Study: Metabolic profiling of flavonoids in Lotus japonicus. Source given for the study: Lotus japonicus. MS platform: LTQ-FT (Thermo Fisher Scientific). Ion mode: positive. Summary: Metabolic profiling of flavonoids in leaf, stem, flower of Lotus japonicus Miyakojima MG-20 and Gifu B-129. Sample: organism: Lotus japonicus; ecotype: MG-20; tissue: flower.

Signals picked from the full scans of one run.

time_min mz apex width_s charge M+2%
51.13 376.0392 8.5e4 13 - -
51.21 674.1349 6.2e4 14 - -
51.21 311.9964 3.4e4 5 - -
51.23 478.9889 1.5e5 10 1 -
51.23 482.9839 1.2e5 10 1 -
51.23 308.0022 1.1e5 6 1 6
51.23 531.2785 7.4e4 14 - -
51.23 481.9900 3.5e4 10 - -
51.25 533.2842 3.0e4 12 - -
51.27 610.2874 1.4e5 16 1 -
51.27 818.9865 1.3e5 10 1 30
51.27 1101.7020 5.4e4 13 - -
51.28 672.1373 4.2e4 14 1 -
51.28 533.2761 3.1e4 14 - -
51.35 482.9900 1.5e5 7 1 14
51.35 376.0441 9.7e4 5 - -
51.35 674.1505 5.1e4 7 1 -
51.35 481.9970 4.4e4 7 - -
51.35 821.0078 3.8e4 12 - -
51.35 811.9482 3.3e4 6 - -
51.41 308.0017 9.7e4 4 - -
51.41 309.9988 9.3e4 4 - -
51.41 311.9959 2.8e4 4 - -
51.41 810.3932 2.7e4 9 2 -
51.43 378.0368 9.2e4 6 - -
51.43 376.0397 9.0e4 8 - -
51.43 1101.7038 8.3e4 20 1 -
51.44 611.2915 3.0e4 18 - -
51.48 609.2669 2.6e4 9 1 -
51.49 531.2781 9.5e4 19 1 41
51.49 674.1344 7.5e4 10 1 -
51.51 260.1141 5.2e4 18 - -
51.51 311.9965 4.0e4 13 - -
51.51 484.9812 3.2e4 18 - -
51.51 380.0345 2.8e4 10 - -
51.51 322.0386 2.3e4 11 - -
51.53 812.9949 1.1e5 15 1 -
51.53 820.9847 4.7e4 18 - -
51.53 841.3801 2.7e4 20 2 -
51.59 817.9937 9.0e4 20 - -
51.59 672.1364 5.9e4 15 - -
51.61 818.9870 1.6e5 18 1 -
51.61 815.9961 8.6e4 20 - -
51.61 674.1341 8.0e4 6 - -
51.61 676.1316 3.8e4 13 1 -
51.62 810.3927 2.8e4 6 2 -
51.71 484.9894 2.4e4 4 - -
51.73 309.9986 7.9e4 6 - -
51.76 310.0000 1.2e5 9 - -
51.78 308.0018 7.6e4 4 - -
51.78 609.2697 2.8e4 13 - -
51.91 308.0028 1.2e5 17 - -
51.91 811.9309 4.2e4 8 - -
51.93 380.0352 2.6e4 21 - -
51.98 478.9857 7.6e4 4 - -
51.98 815.9909 5.6e4 9 - -
51.98 308.0005 3.0e4 6 - -
52.02 482.9850 1.5e5 16 - -
52.02 378.0382 8.6e4 14 - -
52.02 820.9911 4.6e4 6 - -
52.05 811.9531 3.6e4 10 - -
52.09 609.2661 2.4e4 4 - -
52.11 1101.7000 7.3e4 19 - -
52.11 674.1326 6.0e4 12 - -
52.11 813.9964 3.0e4 9 - -
52.12 532.2834 2.4e4 16 - -
52.17 310.0001 1.1e5 13 - -
52.17 481.9911 4.6e4 9 - -
52.17 1101.7176 4.2e4 9 1 24
52.17 311.9967 3.7e4 9 - -
52.17 814.0065 3.6e4 8 - -
52.25 308.0014 6.9e4 5 - -
52.25 820.9809 4.1e4 5 - -
52.25 811.9206 2.9e4 4 - -
52.28 812.9937 1.1e5 11 - -
52.28 674.1331 6.4e4 10 1 52
52.28 672.1357 4.6e4 10 - -
52.29 309.9995 1.3e5 8 1 33
52.29 260.1143 3.9e4 18 - -
52.31 482.9858 1.6e5 18 1 -
52.31 531.2801 8.7e4 11 - -
52.31 378.0375 8.5e4 10 - -
52.31 376.0404 8.3e4 10 - -
52.31 814.0073 3.7e4 6 - -
52.31 841.3884 2.6e4 10 - -
52.31 322.0368 2.4e4 6 - -
52.33 815.9997 9.0e4 18 - -
52.42 484.9820 3.0e4 16 - -
52.43 674.1385 6.7e4 18 - -
52.47 308.0024 1.3e5 7 1 92
52.47 813.0014 1.1e5 18 - -
52.47 820.9892 4.9e4 15 - -
52.47 481.9908 4.6e4 10 - -
52.47 1102.7184 3.5e4 7 - -
52.47 609.2721 2.7e4 7 - -
52.57 810.4672 1.6e5 9 - -
52.59 533.2845 2.4e4 6 - -
52.65 309.9987 6.8e4 5 - -
52.68 260.1137 2.7e4 4 1 -
52.68 532.2823 2.5e4 24 - -
52.70 610.2883 1.6e5 18 1 -
52.70 812.9972 1.2e5 42 1 -
52.70 308.0018 1.0e5 8 - -
52.70 674.1340 6.3e4 9 - -
52.70 819.9923 5.2e4 30 - -
52.70 481.9893 4.0e4 9 - -
52.70 479.9924 3.1e4 9 - -
52.70 609.2688 2.8e4 7 1 -
52.71 309.9996 1.1e5 15 - -
52.71 672.1363 4.6e4 13 - -
52.78 821.0021 3.9e4 8 - -
52.82 814.9644 2.6e4 3 - -
52.90 531.2793 7.7e4 13 - -
52.90 611.2924 2.8e4 10 - -
52.92 818.9904 1.5e5 8 - -
52.92 811.4242 1.3e5 15 - -
52.92 376.0401 7.1e4 9 - -
52.93 308.0023 1.2e5 10 1 96
52.93 311.9965 3.5e4 10 - -
52.95 378.0372 7.2e4 10 - -
52.95 674.1356 6.6e4 13 - -
52.95 676.1325 3.3e4 29 - -
52.97 1101.7117 6.3e4 11 1 -
52.97 672.1398 4.8e4 10 - -
53.02 310.0024 8.7e4 7 - -
53.02 378.0413 7.2e4 7 - -
53.02 540.6263 2.5e4 7 - -
53.02 311.9998 2.4e4 9 - -
53.06 308.0028 1.1e5 4 - -
53.06 481.9923 4.4e4 7 - -
53.08 811.4253 1.3e5 16 - -
53.08 309.9999 1.2e5 5 - -
53.08 376.0416 7.5e4 14 - -
53.08 260.1143 3.2e4 11 - -
53.10 482.9844 1.4e5 16 - -
53.10 811.9274 4.6e4 14 - -
53.10 533.2774 3.5e4 24 - -
53.10 611.2929 2.8e4 8 - -
53.11 310.0056 6.5e4 8 - -
53.14 841.3849 2.8e4 18 - -
53.19 531.2799 8.0e4 18 - -
53.19 378.0377 7.8e4 18 1 26
53.19 820.9872 4.6e4 16 - -
53.19 479.9934 3.3e4 13 - -
53.21 610.2891 1.6e5 16 - -
53.21 308.0024 1.2e5 11 - -
53.21 674.1358 6.6e4 11 - -
53.21 672.1390 4.9e4 16 1 -
53.21 311.9961 3.6e4 11 - -
53.23 818.9911 1.5e5 18 - -
53.23 484.9819 2.8e4 13 - -
53.24 1101.7089 5.9e4 14 1 22
53.24 676.1346 3.3e4 18 - -
53.31 482.9881 1.4e5 14 - -
53.35 813.9963 3.0e4 7 - -
53.37 811.9232 3.8e4 5 - -
53.39 820.9830 4.9e4 5 1 -
53.39 819.9899 4.8e4 5 - -
53.39 609.2683 3.0e4 5 - -
53.44 819.0014 1.3e5 7 1 32
53.44 813.0092 9.1e4 7 1 -
53.44 531.2836 7.9e4 7 1 43
53.44 818.0077 7.5e4 8 - -
53.44 378.0382 7.3e4 13 - -
53.44 674.1440 5.9e4 7 1 39
53.44 481.9926 4.7e4 9 - -
53.44 672.1469 3.8e4 7 - -
53.44 611.2985 2.3e4 7 - -
53.44 484.9869 2.3e4 3 - -
53.45 609.2710 2.8e4 14 - -
53.51 378.0366 6.4e4 8 - -
53.55 609.2655 2.6e4 4 - -
53.56 482.9835 1.3e5 14 1 22
53.56 308.0022 1.1e5 17 - -
53.56 309.9990 1.1e5 11 - -
53.56 674.1344 6.9e4 11 - -
53.56 672.1369 4.9e4 11 - -
53.56 481.9895 4.2e4 9 - -
53.56 311.9963 3.5e4 9 - -
53.56 841.3805 3.4e4 11 2 -
53.60 818.9872 1.6e5 11 - -
53.60 812.9955 1.2e5 11 1 -
53.60 676.1321 3.6e4 16 1 23
53.60 533.2766 3.5e4 16 1 -
53.60 532.2816 2.4e4 11 - -
53.61 1101.7075 5.2e4 18 1 -
53.61 820.9842 4.8e4 11 1 -
53.65 819.0093 1.1e5 6 - -
53.68 531.2868 7.4e4 9 - -
53.68 376.0407 7.1e4 13 - -
53.68 674.1473 5.7e4 6 1 -
53.70 816.0024 8.4e4 7 - -
53.70 311.9980 3.7e4 6 - -
53.82 310.0008 1.1e5 8 1 34
53.82 378.0397 7.3e4 13 - -
53.84 610.2896 1.6e5 14 1 -
53.84 818.9944 1.5e5 11 1 32
53.84 811.4289 1.3e5 10 - -
53.84 308.0025 1.3e5 8 - -
53.84 533.2790 3.5e4 8 - -
53.84 260.1146 2.7e4 17 - -
53.89 609.2719 3.0e4 34 1 -
53.91 482.9878 1.4e5 5 - -
53.91 376.0433 7.0e4 15 - -
53.91 1101.7225 3.5e4 10 - -
53.91 676.1417 2.8e4 9 - -
53.93 821.0051 3.5e4 7 - -
53.95 308.0046 9.8e4 6 - -
53.97 378.0434 6.4e4 7 - -
54.01 818.9820 1.3e5 8 - -
54.01 811.4171 8.9e4 8 - -
54.01 1101.7039 6.6e4 4 1 24
54.01 672.1366 5.4e4 5 1 -
54.01 813.9954 3.1e4 9 - -
54.02 531.2809 8.2e4 19 - -
54.02 674.1387 6.7e4 13 1 -
54.04 820.9993 3.7e4 7 - -
54.06 482.9852 1.4e5 7 - -
54.06 308.0026 1.2e5 7 - -
54.06 378.0379 7.1e4 7 - -
54.06 811.9307 4.5e4 10 - -
54.06 672.1439 4.4e4 5 - -
54.06 481.9913 4.2e4 7 - -
54.06 533.2774 3.6e4 13 - -
54.06 311.9968 3.4e4 7 1 -
54.12 676.1316 3.5e4 14 - -
54.12 532.2814 2.5e4 14 - -
54.14 812.9936 1.2e5 6 1 -
54.14 674.1334 7.0e4 11 - -
54.16 1101.7018 6.3e4 11 - -
54.16 811.9218 3.5e4 6 - -
54.16 813.9965 3.0e4 7 - -
54.16 625.2785 2.4e4 11 - -
54.25 309.9988 1.1e5 11 - -
54.28 310.0002 1.4e5 16 - -
54.28 672.1496 4.1e4 9 - -
54.32 812.9940 1.2e5 10 - -
54.32 531.2772 9.4e4 4 - -
54.32 309.9986 6.5e4 4 - -
54.32 820.9815 4.9e4 4 - -
54.32 533.2753 3.8e4 4 - -
54.32 484.9803 3.1e4 4 1 -
54.32 609.2676 3.0e4 4 1 -
54.32 841.3786 3.0e4 33 - -
54.32 816.9618 2.4e4 16 1 53
54.35 821.0017 4.2e4 13 - -
54.39 308.0021 1.5e5 10 1 6
54.39 304.6421 2.3e4 10 - -
54.40 674.1339 8.5e4 17 - -
54.40 672.1365 5.9e4 17 1 -
54.40 820.9832 5.3e4 5 - -
54.42 1102.7047 5.0e4 30 1 -
54.42 816.9640 2.6e4 11 - -
54.46 540.6168 2.5e4 8 3 -
54.48 676.1319 4.1e4 13 - -
54.48 814.9652 2.8e4 12 1 -
54.48 810.8935 2.6e4 12 - -
54.50 311.9958 2.6e4 4 - -
54.51 812.9939 1.2e5 33 - -
54.51 531.2783 9.5e4 12 - -
54.51 817.9922 9.4e4 38 - -
54.51 811.9228 4.1e4 13 - -
54.51 533.2765 4.0e4 15 1 -
54.53 818.9855 1.6e5 12 1 -
54.53 479.9919 3.7e4 15 - -
54.53 484.9811 3.4e4 12 - -
54.53 380.0342 2.7e4 31 - -
54.60 811.4210 1.3e5 21 1 -
54.60 813.9978 3.8e4 34 - -
54.60 532.2816 2.8e4 39 - -
54.69 810.3918 2.4e4 17 - -
54.70 1101.7013 7.5e4 33 - -
54.75 309.9990 1.2e5 11 - -
54.77 609.2693 2.8e4 11 - -
54.82 625.2788 2.6e4 34 - -
54.97 531.2812 7.8e4 9 - -
54.97 1102.7223 2.9e4 7 - -
54.99 818.9869 1.5e5 6 - -
54.99 817.9934 8.3e4 6 - -
54.99 815.9960 8.0e4 6 - -
54.99 674.1340 6.5e4 6 1 47
54.99 672.1366 4.5e4 6 1 -
54.99 811.9237 3.7e4 6 - -
55.01 308.0025 1.2e5 7 1 96
55.01 376.0403 7.2e4 5 - -
55.01 311.9967 4.0e4 7 1 -
55.01 260.1142 2.4e4 9 - -
55.02 814.0079 3.0e4 9 - -
55.02 625.2842 2.4e4 7 - -
55.10 480.9846 1.4e5 4 - -
55.10 818.9844 1.3e5 6 1 30
55.10 478.9875 1.1e5 4 - -
55.10 812.9929 9.7e4 6 - -
55.10 674.1328 6.6e4 6 - -
55.10 1102.7010 5.8e4 4 - -
55.10 309.9985 5.4e4 4 - -
55.10 672.1351 4.6e4 6 - -
55.10 376.0390 4.0e4 4 - -
55.10 378.0360 3.7e4 4 - -
55.10 841.3776 2.9e4 5 - -
55.10 609.2674 2.5e4 7 - -
55.15 308.0016 1.0e5 6 1 -
55.15 531.2794 8.0e4 8 - -
55.15 479.9933 3.0e4 8 - -
55.16 610.2885 1.6e5 8 - -
55.16 482.9849 1.5e5 6 - -
55.16 811.4304 1.2e5 4 1 -
55.16 308.0029 1.2e5 4 1 94
55.16 813.0043 1.0e5 4 - -
55.16 378.0383 7.6e4 9 - -
55.16 376.0414 7.3e4 10 - -
55.16 481.9909 4.6e4 7 - -
55.16 820.9947 4.5e4 6 - -
55.16 311.9967 3.4e4 6 - -
55.16 533.2804 3.0e4 5 - -
55.20 308.0073 7.8e4 8 - -
55.26 841.3921 2.5e4 19 - -
55.30 309.9982 5.8e4 5 - -
55.32 308.0021 1.2e5 5 - -
55.32 609.2715 2.8e4 14 1 -
55.33 818.9853 1.6e5 12 1 31
55.33 812.9933 1.1e5 17 - -
55.33 817.9922 8.8e4 7 - -
55.33 531.2775 7.2e4 7 - -
55.33 1102.7046 5.1e4 7 - -
55.33 816.9619 2.3e4 5 - -
55.35 841.3778 2.8e4 10 1 -
55.36 482.9872 1.4e5 19 - -
55.36 672.1459 4.5e4 17 - -
55.36 1102.7257 2.4e4 11 - -
55.40 625.2779 2.7e4 15 - -
55.42 310.0001 1.2e5 22 - -
55.44 1101.7005 7.6e4 17 - -
55.44 309.9985 7.0e4 4 - -
55.44 481.9907 4.7e4 12 - -
55.45 308.0032 1.3e5 16 - -
55.45 820.9963 4.9e4 8 - -
55.45 484.9818 3.1e4 7 - -
55.50 540.6215 2.4e4 20 - -
55.56 531.2837 8.1e4 31 - -
55.56 609.2723 2.9e4 35 - -
55.57 482.9838 1.5e5 6 1 -
55.57 674.1335 6.6e4 21 1 51
55.57 672.1377 4.8e4 6 - -
55.57 811.9260 3.9e4 4 - -
55.57 533.2769 3.4e4 6 1 -
55.59 814.0007 3.6e4 12 - -
55.59 625.2807 2.6e4 13 1 -
55.65 532.2824 2.6e4 13 - -
55.67 811.4252 1.3e5 6 1 -
55.67 378.0374 7.3e4 16 - -
55.67 1101.7244 3.4e4 8 - -
55.67 533.2775 3.1e4 5 - -
55.67 484.9821 2.9e4 5 - -
55.68 818.9963 1.5e5 8 1 -
55.68 674.1405 6.1e4 8 - -
55.68 481.9914 4.3e4 17 - -
55.68 811.9328 3.9e4 8 - -
55.76 308.0020 1.2e5 6 - -
55.76 820.9962 4.4e4 8 - -
55.79 484.9826 2.7e4 8 - -
55.82 672.1340 4.0e4 9 1 -
55.84 674.1346 7.1e4 9 - -
55.84 820.9855 5.1e4 15 - -
55.86 482.9846 1.4e5 17 - -
55.86 531.2797 7.6e4 23 - -
55.86 1101.7098 6.3e4 10 1 37
55.87 376.0402 7.1e4 8 - -
55.87 820.9985 4.1e4 6 - -
55.93 812.9984 1.2e5 15 - -
55.93 815.9990 1.0e5 15 - -
55.93 533.2772 3.6e4 14 - -
55.93 676.1325 3.2e4 14 1 -
55.93 841.3835 2.7e4 13 - -
55.93 484.9816 2.7e4 6 - -
55.93 625.2802 2.7e4 14 - -
55.95 308.0026 1.5e5 5 1 -
55.95 378.0378 8.8e4 12 1 -
55.95 311.9976 4.4e4 7 - -
56.01 482.9902 1.5e5 7 - -
56.01 310.0016 1.4e5 7 - -
56.01 609.2707 3.2e4 18 1 -
56.02 378.0440 7.7e4 14 - -
56.06 482.9840 1.3e5 5 - -
56.06 309.9991 1.2e5 4 - -
56.06 481.9900 4.0e4 5 - -
56.06 1102.7128 3.7e4 5 - -
56.06 676.1326 3.2e4 6 - -
56.06 484.9821 2.8e4 16 1 -
56.15 308.0023 1.4e5 9 - -
56.15 309.9994 1.3e5 20 1 -
56.15 376.0403 7.8e4 14 - -
56.17 308.0011 6.8e4 5 - -
56.17 609.2654 2.6e4 4 - -
56.17 816.9636 2.4e4 8 1 -
56.19 811.4249 1.3e5 14 - -
56.19 674.1355 6.3e4 15 - -
56.19 819.9914 5.4e4 14 - -
56.19 672.1380 4.6e4 10 - -
56.19 533.2771 3.1e4 15 - -
